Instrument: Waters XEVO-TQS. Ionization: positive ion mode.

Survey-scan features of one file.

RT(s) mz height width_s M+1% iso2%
426 283.171 4.2e6 19 - -
427 115.989 4.0e6 24 - -
428 300.580 5.4e6 91 - -
428 161.753 4.2e6 60 - -
428 61.073 4.2e6 53 - -
428 127.958 4.2e6 81 - -
429 300.516 5.2e6 24 - -
429 164.185 4.0e6 31 - -
430 96.276 4.2e6 7 - -
430 282.467 4.0e6 21 - -
430 123.734 3.9e6 23 - -
431 128.022 5.0e6 46 - -
431 59.345 4.7e6 9 - -
431 282.531 3.9e6 24 - -
432 97.684 4.2e6 46 - -
432 149.912 3.8e6 6 - -
433 144.664 4.0e6 12 - -
433 283.235 3.9e6 37 - -
434 127.766 5.1e6 23 - -
435 163.417 4.1e6 47 - -
436 60.689 5.1e6 131 - -
436 97.236 4.3e6 68 - -
438 88.083 4.3e6 11 - -
440 115.605 4.1e6 12 - -
440 300.452 4.1e6 84 - -
442 61.073 5.0e6 136 - -
442 145.112 4.9e6 38 - -
442 176.474 4.5e6 74 - -
443 121.430 4.0e6 7 - -
444 200.220 4.5e6 8 - -
444 100.116 3.9e6 23 - -
444 143.960 3.8e6 24 - -
446 283.171 4.0e6 13 - -
446 199.004 3.9e6 20 - -
449 282.851 4.3e6 60 - -
450 123.606 4.3e6 13 - -
451 96.468 3.9e6 90 - -
451 161.561 3.8e6 19 - -
452 117.973 5.3e6 201 - -
452 227.102 4.8e6 6 - -
452 128.086 4.7e6 230 - -
452 110.549 4.2e6 33 - -
454 142.615 4.6e6 79 - -
454 184.283 3.8e6 38 - -
456 163.481 6.0e6 61 - -
456 161.369 4.0e6 43 - -
457 282.595 4.3e6 118 - -
459 161.689 5.1e6 37 - -
460 142.871 4.4e6 52 - -
460 144.920 4.0e6 26 - -
460 121.430 3.8e6 18 - -
461 199.388 4.9e6 30 - -
461 161.753 4.0e6 44 - -
462 97.748 4.4e6 36 - -
463 199.452 4.2e6 48 - -
464 124.118 4.3e6 45 - -
464 123.862 4.3e6 141 - -
465 192.539 3.9e6 58 - -
467 301.156 5.7e6 31 - -
467 143.703 3.9e6 8 - -
467 164.185 3.8e6 24 - -
468 164.377 5.0e6 18 - -
468 127.638 4.0e6 31 - -
468 162.393 3.9e6 9 - -
468 115.861 3.9e6 10 - -
468 226.846 3.8e6 21 - -
469 95.444 4.0e6 23 - -
470 149.912 4.7e6 24 - -
471 176.474 4.9e6 38 - -
472 123.926 4.6e6 71 - -
472 118.037 4.2e6 56 - -
472 226.974 3.9e6 60 - -
473 61.009 5.1e6 324 - -
473 115.989 4.3e6 59 - -
475 150.168 3.8e6 7 - -
475 140.759 3.8e6 10 - -
476 283.043 4.3e6 35 - -
477 74.258 4.9e6 67 - -
478 282.915 4.9e6 177 - -
478 123.670 3.9e6 57 - -
479 124.118 4.4e6 75 - -
479 177.306 3.8e6 57 - -
480 58.449 4.6e6 26 - -
481 199.516 4.3e6 78 - -
482 192.795 5.0e6 88 - -
484 200.220 4.5e6 23 - -
484 98.068 4.0e6 27 - -
484 129.814 3.9e6 10 - -
485 142.551 3.8e6 60 - -
487 184.283 4.4e6 24 - -
487 117.717 4.2e6 49 - -
489 140.887 4.5e6 5 - -
490 115.925 4.3e6 30 - -
491 148.376 4.8e6 88 - -
492 142.487 4.2e6 33 - -
493 144.856 4.5e6 23 - -
493 141.399 3.9e6 29 - -
494 128.214 4.2e6 89 - -
495 282.723 4.9e6 141 - -
495 283.043 4.0e6 32 - -
